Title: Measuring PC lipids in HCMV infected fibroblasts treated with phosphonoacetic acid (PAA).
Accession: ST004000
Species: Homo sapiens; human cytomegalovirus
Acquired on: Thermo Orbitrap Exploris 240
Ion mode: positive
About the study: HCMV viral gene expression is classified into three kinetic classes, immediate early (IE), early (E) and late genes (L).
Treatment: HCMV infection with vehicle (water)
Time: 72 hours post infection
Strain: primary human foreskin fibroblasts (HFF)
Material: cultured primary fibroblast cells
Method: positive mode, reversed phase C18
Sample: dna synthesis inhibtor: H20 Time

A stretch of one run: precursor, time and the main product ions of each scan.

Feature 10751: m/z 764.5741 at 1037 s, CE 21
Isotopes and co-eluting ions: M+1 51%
102.1276 Th, 100
764.5739 Th, 36

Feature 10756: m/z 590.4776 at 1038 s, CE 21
590.4288 Th, 100

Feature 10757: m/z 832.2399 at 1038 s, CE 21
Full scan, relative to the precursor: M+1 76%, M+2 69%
832.2378 Th, 100
355.0706 Th, 54
299.0624 Th, 20
239.0946 Th, 15
149.0450 Th, 15
415.0382 Th, 11
221.0850 Th, 11
281.0505 Th, 11
429.0891 Th, 9
650.4719 Th, 8
478.9414 Th, 7
271.3075 Th, 7
122.0558 Th, 7
434.6959 Th, 7

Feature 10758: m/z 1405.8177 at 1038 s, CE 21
617.3186 Th, 100
651.7032 Th, 96
1295.5171 Th, 90
487.5616 Th, 89
261.7939 Th, 77
355.0170 Th, 74
414.0410 Th, 72
194.2414 Th, 70
282.9422 Th, 69

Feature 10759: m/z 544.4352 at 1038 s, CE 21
227.0836 Th, 100
480.7119 Th, 42
98.8971 Th, 40
463.2290 Th, 38
135.0932 Th, 38
389.3216 Th, 37
78.9703 Th, 34
61.9185 Th, 33

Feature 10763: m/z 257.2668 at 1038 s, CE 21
257.2670 Th, 100
195.0129 Th, 2
196.0049 Th, 1
194.0094 Th, 1
56.0334 Th, 1
86.0162 Th, 1
58.0811 Th, 1

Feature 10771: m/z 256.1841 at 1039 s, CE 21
256.1840 Th, 100
194.0092 Th, 5
125.1072 Th, 1

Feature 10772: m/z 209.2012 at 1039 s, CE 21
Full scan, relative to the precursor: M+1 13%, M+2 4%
209.2009 Th, 100
149.0232 Th, 4
167.0338 Th, 1

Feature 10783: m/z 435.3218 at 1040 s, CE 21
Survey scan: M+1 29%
435.3263 Th, 100
140.0040 Th, 22
67.0234 Th, 21
343.0771 Th, 20
182.9514 Th, 19
186.1788 Th, 18
98.0748 Th, 18
64.9955 Th, 18

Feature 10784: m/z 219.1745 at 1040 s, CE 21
219.1742 Th, 100
96.9537 Th, 2
177.0910 Th, 2
60.9952 Th, 2
185.0719 Th, 2

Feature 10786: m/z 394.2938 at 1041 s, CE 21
209.1172 Th, 100
150.0270 Th, 92
151.0274 Th, 62
195.1223 Th, 60
394.2959 Th, 54
221.7770 Th, 48

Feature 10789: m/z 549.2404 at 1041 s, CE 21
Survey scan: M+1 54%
179.8001 Th, 100
462.6596 Th, 95
530.6431 Th, 92
147.1134 Th, 91
271.9012 Th, 88
62.0274 Th, 87
58.9578 Th, 81
